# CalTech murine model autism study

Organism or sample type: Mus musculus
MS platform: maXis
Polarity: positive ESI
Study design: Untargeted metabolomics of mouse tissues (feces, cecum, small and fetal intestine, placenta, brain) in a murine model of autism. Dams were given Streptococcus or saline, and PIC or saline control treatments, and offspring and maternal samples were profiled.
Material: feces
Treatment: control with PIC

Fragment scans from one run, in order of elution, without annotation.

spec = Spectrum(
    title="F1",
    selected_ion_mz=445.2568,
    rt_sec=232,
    peaks=[(445.2592, 100.0), (400.1929, 21.3), (373.2603, 17.9), (372.2639, 21.3), (371.2585, 38.1), (353.2487, 21.6), (327.1574, 19.0), (227.1473, 17.5), (199.1493, 22.4), (192.0996, 20.5), (171.1137, 25.4), (157.0997, 26.1), (136.0598, 28.7), (134.0640, 18.3)]
)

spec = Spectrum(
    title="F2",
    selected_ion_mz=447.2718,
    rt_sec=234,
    peaks=[(447.2657, 100.0), (445.2681, 30.3), (429.2340, 22.9), (428.2871, 15.5), (413.2928, 24.1), (395.2950, 13.7), (393.2744, 21.4), (316.8101, 15.5), (309.0766, 15.5), (271.1999, 24.1), (255.2028, 16.1), (195.1367, 17.3), (145.1004, 15.8), (138.0577, 14.9)]
)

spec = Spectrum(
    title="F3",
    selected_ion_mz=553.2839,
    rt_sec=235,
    peaks=[(553.2815, 100.0), (550.2928, 20.1), (535.2750, 26.9), (455.3313, 17.3), (419.2950, 22.0), (233.1544, 16.8), (217.1590, 17.3), (217.1282, 19.2), (213.1617, 24.2), (207.1363, 22.0), (185.1332, 17.6), (175.1491, 29.1), (173.1308, 30.5), (161.1297, 20.1)]
)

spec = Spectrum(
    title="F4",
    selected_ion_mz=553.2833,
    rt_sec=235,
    peaks=[(553.2874, 100.0), (550.3112, 18.1), (455.3164, 20.1), (438.3033, 16.2), (437.3061, 33.9), (427.3107, 15.1), (237.1473, 20.8), (231.1735, 14.9), (206.1179, 13.7), (159.1123, 21.7), (159.0901, 16.5), (145.1004, 29.3), (120.0820, 18.3), (109.1046, 14.9)]
)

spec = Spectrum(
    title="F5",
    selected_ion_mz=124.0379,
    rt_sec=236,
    peaks=[(124.0395, 100.0), (96.0432, 10.7), (84.9617, 12.0), (80.0472, 15.3), (80.0370, 12.7)]
)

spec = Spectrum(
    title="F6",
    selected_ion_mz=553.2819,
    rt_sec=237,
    peaks=[(553.2800, 100.0), (551.7800, 11.8), (551.3610, 15.4), (551.3339, 11.4), (550.3408, 15.4), (535.2855, 19.2), (526.5195, 16.2), (507.2731, 12.0), (439.3187, 19.8), (438.3117, 11.6), (425.2987, 12.4), (271.0665, 14.2), (175.1416, 12.2), (86.0957, 14.2)]
)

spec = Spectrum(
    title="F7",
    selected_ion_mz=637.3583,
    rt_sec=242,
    peaks=[(637.3618, 43.6), (635.3459, 37.2), (634.3381, 17.8), (592.3188, 38.5), (591.3187, 100.0), (589.2958, 23.8), (513.2852, 27.5), (511.2621, 14.8), (467.2318, 19.2), (466.2342, 93.8), (388.2001, 22.2), (387.1915, 86.4), (359.1579, 25.8), (299.1351, 15.5)]
)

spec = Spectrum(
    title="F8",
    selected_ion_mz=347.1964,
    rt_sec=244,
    peaks=[(347.1977, 100.0), (309.2047, 15.0), (302.1581, 8.4), (301.1483, 27.9), (291.1973, 8.7), (283.1443, 8.9), (274.1610, 11.6), (257.1626, 74.9), (246.1321, 13.5), (243.1499, 12.7), (241.1266, 8.1), (227.1141, 9.7), (203.1286, 14.0), (121.1010, 8.2)]
)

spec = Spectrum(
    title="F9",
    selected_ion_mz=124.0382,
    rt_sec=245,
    peaks=[(124.0404, 100.0), (98.0482, 17.8)]
)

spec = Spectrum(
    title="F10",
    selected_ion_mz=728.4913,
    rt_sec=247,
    peaks=[(728.4920, 100.0), (726.3147, 17.8), (725.3436, 14.6), (710.4828, 11.4), (597.4007, 15.9), (579.3789, 13.1), (466.3031, 25.4), (312.2296, 20.1), (241.1906, 30.4), (215.1427, 12.3), (213.1983, 37.8), (200.1276, 12.3), (159.0983, 12.3), (120.0840, 14.8)]
)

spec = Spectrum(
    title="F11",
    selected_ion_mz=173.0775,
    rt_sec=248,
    peaks=[(173.0757, 100.0), (167.9498, 14.8), (159.1150, 7.9), (151.9330, 14.8), (151.9161, 8.3), (150.0118, 36.1), (149.9379, 6.5), (132.0043, 9.7), (131.9285, 6.5), (127.1120, 11.6), (127.0798, 15.7), (122.0249, 17.1), (119.0821, 11.6), (90.9072, 7.4)]
)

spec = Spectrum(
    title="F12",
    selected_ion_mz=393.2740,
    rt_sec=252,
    peaks=[(393.2733, 100.0), (375.2606, 30.9), (357.2496, 14.3), (356.2662, 9.1), (355.2570, 15.8), (329.2315, 11.3), (328.2289, 14.3), (271.1808, 9.9), (253.1635, 10.1), (243.1673, 9.9), (181.0964, 10.3), (161.1042, 12.3), (136.1246, 10.1), (107.0855, 9.5)]
)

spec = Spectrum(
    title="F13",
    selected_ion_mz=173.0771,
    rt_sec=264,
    peaks=[(173.0795, 100.0), (157.0328, 11.5), (151.9376, 11.5), (150.0130, 34.4), (149.9413, 10.1), (145.0290, 9.3), (132.0026, 33.9), (130.9140, 11.5), (102.0888, 10.1)]
)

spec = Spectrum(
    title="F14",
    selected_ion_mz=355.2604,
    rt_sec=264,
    peaks=[(355.2557, 100.0), (353.7469, 25.3), (353.2479, 27.1), (337.2511, 21.7), (311.1744, 18.7), (293.0562, 20.5), (261.2023, 22.9), (253.1945, 19.3), (215.1742, 18.1), (174.0644, 19.3), (151.1410, 18.7), (130.0902, 18.1), (93.0681, 18.7), (86.0926, 20.5)]
)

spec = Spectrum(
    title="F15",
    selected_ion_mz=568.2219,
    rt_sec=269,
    peaks=[(566.2928, 13.2), (565.3527, 14.9), (561.2031, 11.3), (546.2168, 28.8), (545.2073, 100.0), (529.1945, 10.1), (528.2009, 19.4), (527.1970, 47.8), (447.2449, 19.4), (445.2255, 12.2), (429.2324, 34.5), (412.2192, 9.9), (411.2149, 27.3), (393.2067, 21.6)]
)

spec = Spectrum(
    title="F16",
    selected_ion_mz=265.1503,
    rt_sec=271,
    peaks=[(265.1479, 22.4), (263.1428, 43.3), (254.1463, 23.8), (242.1409, 14.7), (233.1290, 81.3), (224.1246, 100.0), (217.0735, 16.1), (215.1184, 65.4), (206.1106, 31.4), (203.0575, 21.5), (196.0931, 38.0), (177.0868, 23.5), (170.0791, 18.4), (107.0863, 16.4)]
)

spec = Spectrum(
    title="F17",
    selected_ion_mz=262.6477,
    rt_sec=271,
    peaks=[(261.1117, 14.1), (254.1462, 21.9), (251.1430, 32.3), (233.1262, 100.0), (233.0827, 15.0), (224.1276, 53.3), (215.1183, 56.2), (206.1162, 23.5), (196.0929, 16.3), (189.0895, 14.4), (179.0846, 22.2), (177.0809, 15.7), (131.0830, 13.7), (107.0888, 19.0)]
)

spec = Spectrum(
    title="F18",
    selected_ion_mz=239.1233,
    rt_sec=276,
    peaks=[(239.1225, 100.0), (214.0827, 5.2), (212.9667, 4.0), (205.1200, 6.3), (195.1070, 5.4), (181.0518, 8.3), (175.1116, 6.6), (138.0511, 6.9), (137.0786, 7.7), (135.1129, 3.7), (121.0868, 5.4), (97.1011, 6.3), (84.0777, 10.6)]
)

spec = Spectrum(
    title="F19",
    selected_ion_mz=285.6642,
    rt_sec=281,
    peaks=[(283.1641, 12.3), (274.1545, 15.4), (272.1526, 56.5), (263.1424, 12.9), (260.1452, 67.0), (252.1446, 11.8), (251.1380, 55.9), (242.1327, 36.9), (233.1329, 63.6), (225.1180, 11.8), (224.1244, 100.0), (215.1197, 60.4), (206.1122, 13.4), (190.0914, 13.2)]
)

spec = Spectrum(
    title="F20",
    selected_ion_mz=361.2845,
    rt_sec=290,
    peaks=[(361.2832, 100.0), (359.2557, 12.9), (359.1962, 6.5), (344.2625, 6.3), (342.2556, 7.1), (341.2464, 37.3), (293.1398, 7.8), (273.1841, 7.2), (213.1607, 6.9), (203.0990, 9.8), (197.1295, 9.6), (161.1310, 8.5), (161.0974, 7.2), (143.0688, 6.5)]
)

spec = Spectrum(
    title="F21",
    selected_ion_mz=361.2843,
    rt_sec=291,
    peaks=[(361.2807, 100.0), (359.3282, 15.8), (359.1987, 10.8), (344.2580, 14.7), (343.2628, 13.9), (341.3183, 11.4), (306.2850, 11.9), (227.9964, 11.4), (168.0884, 10.8), (161.0951, 12.5), (121.0983, 12.7), (116.0722, 16.6), (109.1056, 17.2), (81.0704, 12.2)]
)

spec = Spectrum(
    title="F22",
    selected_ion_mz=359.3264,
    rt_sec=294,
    peaks=[(359.3265, 95.8), (357.2765, 9.0), (357.2467, 11.7), (343.2612, 8.6), (342.3182, 12.4), (341.3129, 52.6), (325.2888, 16.4), (324.2906, 100.0), (323.1612, 8.4), (306.2739, 8.8), (294.1857, 6.5), (273.1635, 7.8), (229.1324, 9.0), (151.1320, 7.6)]
)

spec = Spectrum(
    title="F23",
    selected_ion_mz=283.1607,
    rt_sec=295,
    peaks=[(283.1600, 14.6), (274.1545, 39.9), (272.1540, 26.0), (263.1465, 16.7), (262.1758, 12.2), (260.1483, 20.0), (242.1339, 27.5), (234.1348, 9.9), (233.1297, 78.7), (224.1685, 10.6), (224.1263, 100.0), (222.1378, 11.5), (215.1202, 20.9), (196.0895, 13.4)]
)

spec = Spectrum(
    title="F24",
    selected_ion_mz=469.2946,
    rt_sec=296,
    peaks=[(465.2470, 9.5), (458.2874, 7.0), (457.7867, 12.1), (448.7758, 11.6), (448.2430, 15.3), (447.2422, 58.2), (446.7793, 44.7), (446.2792, 100.0), (437.7714, 17.8), (437.2737, 29.8), (431.2780, 17.6), (429.2302, 21.8), (355.2618, 20.5), (159.1149, 8.2)]
)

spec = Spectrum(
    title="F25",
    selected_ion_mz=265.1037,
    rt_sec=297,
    peaks=[(265.1031, 100.0), (263.1529, 3.7), (260.1450, 3.9), (254.1423, 5.1), (251.1375, 3.1), (242.1327, 4.3), (233.2685, 2.1), (233.1301, 6.0), (225.0763, 2.0), (224.1268, 9.6), (216.1205, 2.7), (215.1194, 4.6), (206.0792, 2.3), (193.1051, 2.9)]
)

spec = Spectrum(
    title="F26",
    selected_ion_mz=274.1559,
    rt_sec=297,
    peaks=[(272.1690, 37.2), (263.1494, 41.6), (260.1523, 40.9), (251.1425, 34.3), (247.1522, 24.8), (233.1279, 79.5), (233.0974, 50.3), (227.0595, 28.5), (224.1265, 100.0), (215.1157, 45.3), (204.1213, 27.7), (203.0511, 27.7), (117.9596, 27.0), (113.9644, 28.5)]
)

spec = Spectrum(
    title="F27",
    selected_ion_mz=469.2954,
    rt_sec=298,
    peaks=[(457.7971, 9.8), (448.7842, 18.6), (448.2404, 11.8), (447.2844, 15.4), (447.2376, 42.0), (446.7784, 40.3), (446.2786, 100.0), (437.7769, 22.5), (437.2734, 49.0), (431.2715, 27.5), (429.2338, 9.5), (411.2218, 13.9), (410.2554, 10.3), (373.2697, 10.6)]
)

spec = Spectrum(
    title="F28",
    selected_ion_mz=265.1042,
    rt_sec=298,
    peaks=[(265.1038, 100.0), (263.0929, 3.2), (254.1441, 6.3), (253.1238, 3.9), (251.1406, 4.4), (244.8488, 3.6), (233.1332, 6.2), (224.1159, 4.3), (195.1408, 4.3), (194.1299, 3.2), (191.1019, 3.3), (175.0897, 3.5), (143.0536, 4.3), (124.0739, 2.9)]
)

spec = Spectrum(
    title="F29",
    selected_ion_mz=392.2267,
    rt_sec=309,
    peaks=[(392.2300, 19.8), (373.2709, 15.6), (356.2650, 7.2), (355.2624, 13.2), (224.1365, 3.3), (185.1304, 4.0), (183.1187, 4.3), (171.1167, 5.8), (165.0891, 5.9), (157.0982, 3.3), (145.1005, 4.7), (121.0994, 6.9), (114.0629, 4.6), (113.0588, 100.0)]
)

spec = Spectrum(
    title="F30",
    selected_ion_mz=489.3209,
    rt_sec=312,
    peaks=[(489.3138, 100.0), (487.3471, 50.3), (487.3029, 88.4), (471.3466, 43.5), (444.3189, 30.4), (426.3087, 49.3), (425.2905, 54.3), (407.2914, 59.8), (191.1393, 38.0), (187.1469, 51.8), (185.1309, 46.4), (175.1476, 51.5), (159.1155, 43.1), (145.1015, 30.1)]
)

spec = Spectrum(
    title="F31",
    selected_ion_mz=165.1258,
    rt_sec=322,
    peaks=[(165.1272, 100.0), (162.0112, 15.7), (149.1377, 10.7), (125.9836, 8.7), (124.0868, 8.3), (123.0822, 10.7), (122.0750, 9.7), (121.0995, 8.7)]
)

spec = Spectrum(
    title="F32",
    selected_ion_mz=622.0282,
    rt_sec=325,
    peaks=[(622.0253, 100.0), (583.2706, 8.7), (558.0186, 10.6), (540.0059, 5.9), (495.2744, 5.8), (485.3484, 5.9), (455.9875, 8.3), (413.9886, 6.0), (331.9532, 9.1), (276.2040, 5.8), (253.1837, 6.4), (247.9304, 11.8), (205.9778, 5.9), (191.1427, 5.6)]
)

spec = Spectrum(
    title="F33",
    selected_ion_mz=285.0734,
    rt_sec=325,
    peaks=[(285.0736, 100.0), (270.0493, 7.8), (269.0465, 7.6), (263.1497, 14.2), (261.0968, 7.3), (223.2092, 10.3), (213.0510, 8.8), (191.1119, 7.3), (176.2060, 6.8), (153.0226, 11.7), (124.0134, 7.8), (114.0633, 7.3), (113.0583, 7.3), (97.0642, 7.8)]
)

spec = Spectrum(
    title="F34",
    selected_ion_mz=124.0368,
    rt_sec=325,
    peaks=[(124.0389, 100.0), (119.9506, 9.1), (113.9515, 11.3), (107.0350, 9.1), (102.9676, 9.1)]
)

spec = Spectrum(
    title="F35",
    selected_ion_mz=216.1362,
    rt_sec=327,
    peaks=[(202.0886, 62.1), (192.9624, 27.6), (190.1295, 44.8), (188.1010, 39.7), (187.0975, 51.7), (185.0471, 34.5), (172.0750, 100.0), (158.0947, 44.8), (154.0669, 19.0), (151.9362, 34.5), (95.0498, 37.9), (79.0530, 44.8)]
)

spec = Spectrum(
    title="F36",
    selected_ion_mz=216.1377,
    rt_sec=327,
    peaks=[(216.1388, 100.0), (213.0074, 6.4), (211.0207, 7.2), (197.2051, 5.9), (197.1546, 7.2), (194.1024, 6.4), (177.0027, 5.2), (173.1174, 10.8), (172.0854, 7.7), (160.0749, 6.7)]
)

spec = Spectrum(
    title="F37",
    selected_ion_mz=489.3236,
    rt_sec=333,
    peaks=[(471.3146, 100.0), (453.3315, 59.2), (453.3031, 66.4), (447.2101, 50.0), (443.3318, 41.4), (425.3292, 63.8), (425.3032, 58.5), (407.3356, 51.3), (219.1725, 40.8), (191.1786, 42.7), (175.1476, 42.7), (159.1202, 49.3), (144.0912, 38.2), (133.0997, 44.1)]
)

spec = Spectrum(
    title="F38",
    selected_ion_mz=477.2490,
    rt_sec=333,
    peaks=[(477.2520, 22.9), (475.3864, 10.6), (475.3081, 7.2), (467.2641, 7.7), (457.3384, 8.2), (457.3026, 20.0), (457.2666, 7.2), (450.2598, 24.0), (449.2542, 100.0), (439.3064, 7.0), (432.2473, 12.4), (431.2469, 20.1), (413.2376, 13.7), (189.1648, 8.0)]
)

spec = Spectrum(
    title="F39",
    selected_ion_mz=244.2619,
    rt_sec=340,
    peaks=[(244.2642, 100.0), (225.2225, 10.7), (223.1189, 12.1), (215.1172, 10.7), (205.0527, 6.2), (201.0543, 7.0), (189.0211, 8.5), (173.0197, 7.0), (170.0603, 7.7), (169.0677, 11.0), (166.0732, 7.0), (151.1146, 7.4), (115.0180, 4.0), (113.0589, 12.1)]
)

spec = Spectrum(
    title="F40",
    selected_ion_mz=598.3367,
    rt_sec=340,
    peaks=[(598.3353, 8.3), (580.3114, 2.0), (575.2875, 4.1), (356.2612, 2.6), (355.2636, 4.4), (210.0665, 2.1), (209.0646, 9.2), (208.0602, 100.0), (190.0483, 21.9), (163.0579, 5.2), (162.0541, 55.7), (146.0586, 6.1), (144.0424, 2.5), (134.0630, 2.6)]
)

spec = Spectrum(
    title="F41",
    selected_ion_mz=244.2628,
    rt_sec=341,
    peaks=[(244.2646, 100.0), (226.9958, 10.8), (226.1775, 7.9), (226.0254, 7.9), (225.1785, 8.3), (224.1177, 10.4), (222.0031, 8.7), (215.0236, 7.5), (209.1222, 12.0), (190.9684, 8.7), (179.1414, 12.0), (170.0815, 10.4), (119.0859, 11.6), (86.1057, 8.3)]
)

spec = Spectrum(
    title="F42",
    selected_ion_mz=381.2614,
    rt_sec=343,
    peaks=[(381.2574, 100.0), (379.2982, 19.6), (379.2457, 54.8), (379.2057, 11.8), (362.2909, 9.7), (361.2872, 38.1), (333.3304, 7.1), (326.2496, 7.1), (263.2391, 8.8), (203.1794, 7.1), (178.1469, 6.9), (168.0877, 9.1), (158.0592, 7.6), (157.1320, 9.5)]
)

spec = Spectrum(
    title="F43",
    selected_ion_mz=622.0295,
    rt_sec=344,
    peaks=[(622.0295, 100.0), (620.3912, 7.6), (619.2899, 9.8), (603.9085, 7.6), (595.8148, 8.0), (587.8628, 6.5), (539.3406, 7.3), (481.1733, 6.8), (477.9917, 7.8), (467.2833, 7.5), (405.3160, 6.5), (312.2557, 6.5), (205.1217, 7.3), (145.0997, 8.0)]
)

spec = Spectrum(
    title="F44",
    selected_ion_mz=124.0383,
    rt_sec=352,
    peaks=[(124.0405, 100.0), (96.0443, 35.1)]
)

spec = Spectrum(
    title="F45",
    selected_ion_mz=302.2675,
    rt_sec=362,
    peaks=[(302.2702, 100.0), (300.2923, 9.4), (300.2509, 10.4), (291.1680, 8.3), (272.1538, 8.8), (258.1260, 7.5), (255.1522, 10.4), (249.0522, 7.2), (211.0937, 8.0), (191.9451, 9.1), (155.0811, 8.3), (143.1399, 8.0), (116.0688, 43.8), (113.0595, 10.4)]
)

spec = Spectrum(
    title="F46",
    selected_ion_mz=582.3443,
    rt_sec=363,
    peaks=[(582.3489, 4.6), (580.3111, 6.4), (579.3229, 4.9), (548.7612, 5.4), (355.2594, 8.0), (217.1606, 5.2), (194.0724, 5.0), (193.0690, 15.9), (192.0640, 100.0), (175.0574, 5.9), (174.0525, 42.0), (147.0611, 10.9), (146.0599, 81.9), (130.0672, 4.5)]
)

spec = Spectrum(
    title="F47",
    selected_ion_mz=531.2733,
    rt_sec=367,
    peaks=[(531.2751, 23.1), (437.1942, 2.1), (411.1782, 4.4), (397.1975, 7.1), (307.1124, 2.4), (264.1327, 2.0), (263.1254, 13.4), (135.0794, 7.1), (133.0640, 15.2), (120.0882, 8.2), (119.0847, 100.0), (118.0846, 9.6), (111.0430, 2.7), (91.0534, 1.7)]
)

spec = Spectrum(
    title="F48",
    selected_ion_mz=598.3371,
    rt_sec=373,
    peaks=[(598.3373, 6.0), (356.2574, 4.3), (355.2612, 44.0), (355.2059, 5.6), (209.0631, 13.6), (208.0595, 100.0), (208.0203, 4.3), (199.1485, 3.9), (197.1302, 3.6), (190.0490, 30.2), (187.1032, 3.8), (163.0569, 6.7), (162.0540, 55.3), (146.0588, 16.8)]
)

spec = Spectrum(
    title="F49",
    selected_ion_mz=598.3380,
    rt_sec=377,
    peaks=[(596.3311, 3.5), (581.3287, 5.2), (580.3238, 7.7), (577.3015, 6.6), (563.3347, 3.3), (562.3129, 6.1), (356.2678, 10.8), (355.2622, 31.3), (285.2400, 3.5), (209.0653, 9.1), (208.0597, 100.0), (190.0518, 20.6), (163.0583, 3.8), (162.0545, 50.8)]
)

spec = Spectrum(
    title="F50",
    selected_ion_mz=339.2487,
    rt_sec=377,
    peaks=[(339.2502, 100.0), (337.3021, 7.6), (337.2263, 9.0), (337.1032, 19.3), (318.6901, 5.8), (307.1815, 12.0), (278.1529, 5.5), (274.1486, 7.3), (266.1524, 14.4), (248.1337, 5.4), (225.1301, 5.4), (216.0852, 7.3), (178.0200, 7.4), (149.0741, 5.1)]
)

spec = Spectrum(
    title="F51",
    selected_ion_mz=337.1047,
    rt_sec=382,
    peaks=[(337.1042, 100.0), (335.2629, 10.9), (335.2198, 60.8), (329.1003, 10.9), (318.2547, 13.5), (317.7119, 12.9), (305.9147, 12.5), (296.2129, 10.9), (245.0800, 12.2), (238.1387, 13.2), (233.0850, 11.3), (217.1121, 16.1), (148.0595, 10.9), (120.0815, 12.5)]
)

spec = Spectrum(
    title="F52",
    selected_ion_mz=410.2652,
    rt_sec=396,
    peaks=[(410.2667, 100.0), (408.3417, 21.2), (392.2463, 19.5), (364.2901, 18.2), (238.2527, 22.9), (215.1731, 15.6), (201.1608, 19.5), (149.1317, 15.6), (147.1136, 17.3), (145.1035, 22.5), (123.0433, 18.6), (109.1021, 21.2), (84.0816, 29.9), (81.0662, 15.6)]
)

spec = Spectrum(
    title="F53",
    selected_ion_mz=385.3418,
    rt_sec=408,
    peaks=[(385.3410, 100.0), (383.3272, 9.5), (383.2498, 9.7), (383.2177, 8.3), (365.2031, 9.5), (364.8262, 9.5), (351.2436, 11.7), (303.1563, 10.2), (277.2121, 14.8), (147.1082, 10.5), (130.0853, 14.4), (129.1031, 24.3), (112.0774, 9.0), (84.0816, 19.9)]
)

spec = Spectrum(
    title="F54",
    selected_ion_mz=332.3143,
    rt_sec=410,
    peaks=[(332.3163, 100.0), (330.3004, 37.0), (330.2024, 3.2), (315.2417, 3.3), (308.6764, 3.7), (299.1903, 4.1), (285.3002, 3.1), (284.2943, 12.0), (282.2823, 3.0), (270.2788, 6.4), (257.2064, 4.5), (163.0766, 3.1), (149.0561, 5.0), (122.0828, 7.7)]
)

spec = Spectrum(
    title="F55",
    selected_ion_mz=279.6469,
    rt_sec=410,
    peaks=[(277.1000, 42.9), (251.9922, 42.9), (240.1024, 96.4), (240.0618, 41.7), (237.1514, 39.3), (208.0638, 39.3), (184.0702, 58.3), (172.9517, 58.3), (159.0281, 47.6), (147.1176, 67.9), (124.9986, 100.0), (121.1015, 39.3), (95.0746, 36.9), (81.0710, 51.2)]
)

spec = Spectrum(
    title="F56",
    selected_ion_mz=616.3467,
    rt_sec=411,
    peaks=[(616.3464, 94.5), (599.3436, 3.9), (598.3338, 13.9), (555.2938, 3.7), (313.2734, 4.1), (302.2992, 5.1), (287.0674, 9.0), (286.0694, 100.0), (268.0536, 6.3), (267.2818, 3.2), (243.0286, 5.2), (207.0057, 13.0), (171.0074, 3.2), (127.0390, 3.4)]
)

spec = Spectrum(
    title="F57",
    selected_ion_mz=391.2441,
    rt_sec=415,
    peaks=[(391.2436, 100.0), (382.7319, 2.9), (370.2437, 2.8), (359.2076, 2.9), (355.2804, 4.2), (333.6752, 3.2), (331.2572, 3.4), (324.2417, 3.6), (285.2247, 2.9), (197.1301, 3.5), (166.0609, 2.9), (163.1147, 2.9), (149.1343, 2.8), (149.0231, 4.2)]
)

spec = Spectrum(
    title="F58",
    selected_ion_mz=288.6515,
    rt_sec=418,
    peaks=[(279.1205, 62.6), (266.1470, 51.7), (255.9972, 35.2), (246.1074, 37.4), (240.0959, 85.7), (233.0790, 100.0), (184.0692, 63.7), (174.9572, 38.5), (172.1394, 31.9), (137.1278, 33.0), (119.0832, 33.0), (113.0580, 70.3), (86.0970, 30.8), (83.0846, 46.1)]
)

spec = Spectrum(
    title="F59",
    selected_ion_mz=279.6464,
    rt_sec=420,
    peaks=[(258.0409, 47.4), (198.9653, 26.5), (190.9657, 20.3), (185.0765, 17.3), (184.0713, 100.0), (167.0426, 18.3), (154.9373, 26.1), (131.0002, 34.6), (124.9976, 29.1), (118.9208, 22.5), (112.9911, 48.7), (104.1066, 51.3), (95.0827, 19.3), (86.0970, 40.5)]
)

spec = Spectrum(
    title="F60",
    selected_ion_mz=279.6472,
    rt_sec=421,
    peaks=[(245.8525, 65.8), (240.0980, 50.6), (216.9772, 48.1), (201.1648, 43.0), (198.9736, 73.4), (197.0310, 41.8), (184.0687, 100.0), (181.0455, 44.3), (172.9559, 46.8), (149.1288, 44.3), (123.1173, 83.6), (109.0996, 82.3), (104.1069, 40.5), (95.0833, 79.7)]
)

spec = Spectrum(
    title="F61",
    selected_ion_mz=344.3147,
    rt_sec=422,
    peaks=[(344.3120, 100.0), (342.3074, 5.2), (327.3054, 5.9), (326.3054, 6.1), (310.1757, 6.6), (300.2886, 27.5), (285.3038, 5.0), (284.2947, 26.8), (283.2710, 5.5), (282.2796, 14.7), (270.2773, 6.5), (255.1397, 5.2), (233.1616, 7.9), (232.0783, 4.6)]
)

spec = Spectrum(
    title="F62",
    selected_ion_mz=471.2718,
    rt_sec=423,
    peaks=[(469.3612, 6.2), (468.3434, 13.9), (435.2427, 9.3), (301.2619, 7.2), (300.2628, 21.5), (299.2582, 100.0), (184.0722, 12.4), (173.0208, 3.9), (154.9374, 4.1), (124.9991, 3.5), (121.1012, 3.7), (104.1074, 17.1), (98.9823, 4.1), (95.0841, 3.8)]
)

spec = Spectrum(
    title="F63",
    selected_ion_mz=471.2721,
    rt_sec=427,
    peaks=[(469.3325, 3.9), (469.2964, 3.8), (457.3201, 3.8), (455.3576, 5.5), (453.2719, 11.4), (435.2512, 4.3), (379.2169, 3.2), (301.2625, 4.8), (300.2599, 18.5), (299.2563, 100.0), (247.0550, 3.8), (173.0208, 4.5), (155.0078, 8.5), (81.0685, 3.3)]
)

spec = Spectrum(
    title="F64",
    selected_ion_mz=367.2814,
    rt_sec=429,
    peaks=[(367.2813, 100.0), (365.3133, 7.0), (365.2828, 9.7), (365.2177, 15.3), (328.7092, 8.3), (322.3074, 14.2), (237.0616, 7.0), (214.0251, 7.9), (174.9521, 7.7), (164.1517, 7.4), (133.0794, 6.5), (98.9852, 8.3), (93.0702, 6.8), (85.0996, 9.5)]
)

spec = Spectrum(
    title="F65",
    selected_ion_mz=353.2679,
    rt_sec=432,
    peaks=[(353.2693, 100.0), (351.2597, 7.0), (279.2341, 10.4), (261.2196, 9.5), (245.2245, 8.6), (243.2124, 9.0), (181.1556, 9.5), (123.0443, 6.1), (109.0986, 11.2), (99.0818, 6.0), (95.0834, 10.4), (84.0940, 6.0), (81.0694, 11.7), (79.0570, 9.2)]
)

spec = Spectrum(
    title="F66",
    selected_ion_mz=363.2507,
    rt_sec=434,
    peaks=[(363.2490, 100.0), (361.2270, 11.3), (361.1971, 8.5), (349.7065, 3.6), (327.2943, 6.6), (277.1270, 3.5), (257.1650, 4.9), (245.2309, 5.9), (239.0498, 3.8), (219.1382, 5.3), (199.1183, 3.1), (165.1291, 6.1), (129.0642, 3.1), (85.0938, 3.4)]
)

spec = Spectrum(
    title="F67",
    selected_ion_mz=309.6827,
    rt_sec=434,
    peaks=[(305.0216, 12.0), (297.1687, 12.3), (286.1581, 17.6), (278.1801, 32.1), (278.1503, 15.6), (277.1543, 31.3), (266.1532, 100.0), (257.1470, 64.8), (233.1460, 20.7), (184.0730, 34.1), (167.0341, 14.8), (135.1152, 24.3), (121.0995, 12.6), (109.1018, 15.1)]
)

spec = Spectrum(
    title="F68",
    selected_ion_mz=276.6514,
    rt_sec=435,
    peaks=[(261.2214, 75.8), (255.9960, 98.4), (241.1053, 64.5), (230.1471, 43.6), (209.1544, 43.6), (199.0683, 43.6), (198.9761, 45.2), (191.1433, 48.4), (184.0724, 100.0), (177.1237, 54.8), (148.0392, 48.4), (139.0301, 61.3), (112.9887, 53.2), (109.1012, 85.5)]
)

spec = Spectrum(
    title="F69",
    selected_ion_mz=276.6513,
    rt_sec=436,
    peaks=[(270.9289, 42.5), (254.1448, 45.0), (221.1101, 51.3), (209.1580, 42.5), (162.9470, 86.2), (156.9749, 40.0), (123.0203, 37.5), (119.0895, 37.5), (111.1182, 38.7), (109.1012, 87.5), (97.1002, 57.5), (95.0849, 100.0), (91.0518, 43.8), (85.1013, 45.0)]
)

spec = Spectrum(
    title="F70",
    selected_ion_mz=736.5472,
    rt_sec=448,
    peaks=[(733.5132, 5.6), (733.4655, 6.4), (440.3035, 5.9), (439.3014, 24.3), (438.2987, 100.0), (420.2870, 9.7), (364.2647, 5.8), (348.1276, 5.5), (337.2718, 5.1), (284.2999, 10.4), (267.2853, 10.3), (266.2844, 20.4), (227.0988, 8.8), (155.0139, 5.0)]
)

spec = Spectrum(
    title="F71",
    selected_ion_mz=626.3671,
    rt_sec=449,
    peaks=[(626.3640, 100.0), (623.0296, 5.4), (608.3488, 4.0), (535.3243, 5.5), (534.3148, 24.5), (390.2697, 13.1), (310.3130, 8.4), (292.2979, 33.0), (287.0715, 4.3), (286.0695, 65.5), (286.0128, 5.4), (243.0243, 10.6), (225.0121, 5.2), (145.0501, 3.9)]
)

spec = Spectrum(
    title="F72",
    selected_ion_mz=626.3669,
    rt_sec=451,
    peaks=[(626.3628, 100.0), (624.3577, 10.3), (623.0342, 9.4), (535.3226, 8.0), (534.3156, 25.8), (390.2815, 11.4), (384.3260, 7.2), (293.3050, 13.9), (292.2993, 51.3), (287.0754, 20.1), (286.0669, 68.5), (268.0463, 9.1), (243.0293, 10.0), (162.0534, 9.9)]
)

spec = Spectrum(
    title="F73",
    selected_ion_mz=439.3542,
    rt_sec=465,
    peaks=[(439.3580, 100.0), (437.3335, 32.1), (401.3125, 13.8), (271.2028, 16.9), (189.1603, 20.8), (184.0736, 21.1), (164.1546, 15.5), (149.1328, 13.8), (147.1210, 21.4), (140.0682, 21.7), (135.1162, 18.0), (111.0817, 17.7), (109.0989, 18.0), (81.0692, 15.5)]
)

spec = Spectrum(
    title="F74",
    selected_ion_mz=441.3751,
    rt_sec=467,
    peaks=[(441.3799, 100.0), (439.3600, 12.8), (439.3174, 6.6), (382.3325, 10.6), (205.1911, 8.1), (189.1676, 7.7), (175.1484, 7.1), (175.1189, 7.4), (173.1317, 7.5), (163.1458, 7.2), (158.0885, 8.5), (135.1166, 8.4), (133.1023, 6.9), (115.0343, 7.1)]
)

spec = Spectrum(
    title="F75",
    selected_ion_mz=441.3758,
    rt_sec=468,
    peaks=[(441.3777, 100.0), (439.3417, 13.4), (439.2517, 9.0), (423.3642, 18.3), (205.1934, 11.5), (203.1815, 19.0), (201.1596, 12.3), (189.1740, 15.6), (163.1488, 10.1), (163.1115, 9.3), (159.1157, 12.8), (138.1389, 9.5), (105.0687, 9.3), (95.0848, 12.5)]
)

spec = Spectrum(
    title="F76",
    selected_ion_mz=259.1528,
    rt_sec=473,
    peaks=[(257.2502, 13.2), (250.1216, 16.0), (249.1165, 13.2), (239.2057, 16.7), (204.9951, 15.3), (185.0789, 100.0), (168.9754, 8.3), (168.9515, 8.3), (167.1315, 11.5), (129.0173, 85.7), (124.9917, 20.1), (112.0095, 9.0), (97.1090, 15.3), (86.0970, 12.8)]
)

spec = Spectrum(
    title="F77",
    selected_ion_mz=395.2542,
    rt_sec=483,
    peaks=[(395.2553, 19.4), (393.3449, 7.8), (393.2675, 5.5), (393.2025, 5.9), (393.1117, 5.5), (351.3435, 14.7), (351.2900, 6.3), (350.3414, 100.0), (308.2926, 6.5), (239.2362, 12.3), (183.0425, 61.9), (155.0093, 94.9), (151.1488, 7.0), (98.9853, 22.0)]
)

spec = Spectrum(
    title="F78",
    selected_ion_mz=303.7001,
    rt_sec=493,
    peaks=[(301.1853, 17.9), (300.1681, 13.2), (299.6719, 29.5), (292.6937, 55.2), (292.1910, 100.0), (291.1686, 70.1), (285.2412, 62.9), (285.2077, 13.2), (282.1655, 13.7), (260.1692, 21.6), (211.2042, 63.1), (184.0717, 22.0), (123.1209, 15.3), (95.0835, 14.4)]
)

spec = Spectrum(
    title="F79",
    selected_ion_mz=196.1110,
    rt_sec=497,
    peaks=[(196.1122, 100.0), (187.1079, 9.7), (185.0340, 18.3), (173.0065, 9.9), (167.0210, 21.0), (154.9649, 8.1), (149.0114, 42.7), (147.1142, 7.5), (145.0216, 10.5), (135.1222, 7.8), (131.0813, 12.6), (130.9981, 36.5), (109.1033, 10.8), (81.0635, 10.2)]
)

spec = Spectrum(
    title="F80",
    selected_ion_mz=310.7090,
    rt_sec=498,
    peaks=[(308.9004, 9.8), (308.7024, 10.1), (308.2051, 36.4), (300.2061, 18.1), (299.7005, 41.4), (299.1997, 100.0), (297.2037, 10.0), (296.6945, 27.9), (287.6890, 10.6), (249.1694, 21.3), (241.1922, 10.1), (240.1618, 46.9), (231.1562, 22.3), (97.9914, 17.8)]
)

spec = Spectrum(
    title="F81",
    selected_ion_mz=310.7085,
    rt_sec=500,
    peaks=[(310.7077, 5.5), (309.1334, 24.0), (308.2081, 28.0), (300.1995, 13.2), (299.7003, 15.6), (299.1985, 100.0), (297.1952, 5.2), (287.6907, 8.0), (258.1747, 6.8), (249.1689, 17.5), (240.1625, 33.3), (231.1579, 6.5), (215.1764, 4.8), (161.1311, 6.5)]
)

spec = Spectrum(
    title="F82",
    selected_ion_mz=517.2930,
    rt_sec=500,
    peaks=[(517.2866, 100.0), (515.4249, 4.9), (515.3282, 4.8), (499.3663, 4.5), (496.3253, 4.2), (487.8718, 4.2), (487.3589, 5.3), (441.3787, 6.9), (251.0287, 12.7), (246.9953, 4.4), (228.9765, 4.6), (195.0022, 13.7), (176.9919, 13.0), (149.1321, 4.3)]
)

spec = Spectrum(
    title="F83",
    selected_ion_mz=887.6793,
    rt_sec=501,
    peaks=[(885.6263, 4.2), (868.1860, 2.6), (495.3130, 3.7), (488.3095, 3.0), (467.3275, 2.6), (466.3269, 15.5), (466.2379, 2.6), (456.3358, 18.2), (455.3338, 100.0), (455.2748, 3.7), (421.3120, 2.8), (300.2092, 2.6), (294.3138, 4.6), (155.0105, 4.0)]
)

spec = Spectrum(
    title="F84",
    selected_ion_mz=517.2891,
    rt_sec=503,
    peaks=[(517.2878, 100.0), (515.3255, 4.2), (441.3863, 4.7), (425.2495, 6.0), (384.1451, 3.3), (381.1605, 3.5), (337.2814, 4.6), (305.2783, 3.5), (251.0228, 10.7), (202.1702, 5.8), (194.9984, 6.2), (184.0699, 3.8), (176.9870, 4.9), (118.0859, 3.3)]
)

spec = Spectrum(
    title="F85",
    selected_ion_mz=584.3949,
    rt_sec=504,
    peaks=[(584.3945, 16.8), (582.4572, 4.0), (581.3491, 3.9), (568.3870, 4.1), (567.3871, 15.7), (566.3871, 100.0), (479.3623, 5.0), (461.3409, 3.6), (445.3670, 6.1), (194.0674, 3.8), (179.0659, 6.5), (166.0771, 4.5), (147.1170, 3.6), (137.0589, 12.9)]
)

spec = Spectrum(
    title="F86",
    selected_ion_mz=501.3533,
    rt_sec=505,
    peaks=[(501.3558, 100.0), (499.3290, 10.1), (499.2497, 2.2), (498.3347, 4.0), (489.3300, 1.9), (479.3148, 2.0), (454.3870, 1.9), (401.4851, 1.8), (370.2784, 1.9), (362.2485, 1.8), (315.2197, 1.8), (298.1539, 1.8), (277.1813, 2.0), (145.0322, 2.0)]
)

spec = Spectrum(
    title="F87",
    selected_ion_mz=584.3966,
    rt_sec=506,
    peaks=[(584.3972, 22.5), (568.3736, 6.3), (567.3859, 21.9), (567.2441, 5.0), (566.3881, 100.0), (566.3174, 5.6), (315.1612, 5.2), (288.0873, 7.0), (213.1275, 7.7), (193.0662, 11.2), (180.0765, 5.0), (163.0728, 5.6), (139.0723, 5.2), (137.0601, 18.5)]
)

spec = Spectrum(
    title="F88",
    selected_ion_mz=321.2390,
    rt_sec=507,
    peaks=[(321.2409, 100.0), (319.2192, 13.4), (310.6923, 7.5), (305.2446, 14.2), (201.1009, 7.7), (154.9408, 7.5), (135.1285, 7.1), (135.1130, 6.7), (127.1108, 7.9), (125.1027, 6.7), (121.1022, 9.7), (119.0710, 7.3), (89.0580, 8.5), (79.0552, 7.1)]
)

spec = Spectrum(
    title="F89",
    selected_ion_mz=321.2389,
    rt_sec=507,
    peaks=[(321.2409, 100.0), (319.3103, 13.7), (319.2228, 10.9), (310.6909, 7.3), (290.1020, 6.9), (289.1621, 8.8), (282.1326, 13.1), (259.1320, 7.1), (227.1576, 6.4), (195.1332, 6.4), (170.0228, 8.3), (156.0346, 6.6), (124.9956, 7.1), (109.1042, 7.1)]
)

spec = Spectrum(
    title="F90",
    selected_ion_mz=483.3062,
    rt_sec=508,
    peaks=[(483.3101, 73.6), (481.3656, 10.6), (481.3182, 7.5), (445.3699, 7.1), (409.2735, 13.6), (315.1647, 7.6), (311.2965, 6.9), (271.2342, 6.7), (229.0461, 60.4), (173.0185, 35.4), (156.0122, 8.5), (155.0095, 100.0), (123.0444, 7.2), (98.9830, 34.1)]
)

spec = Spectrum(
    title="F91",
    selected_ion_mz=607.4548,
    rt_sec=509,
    peaks=[(607.4554, 100.0), (605.4435, 1.3), (605.4076, 1.2), (569.4745, 1.3), (563.2640, 5.8), (489.2435, 1.5), (489.2209, 1.4), (418.2360, 1.1), (338.2324, 2.7), (337.2349, 13.9), (281.2388, 1.1), (167.0349, 1.1), (165.0919, 1.6), (156.0795, 1.3)]
)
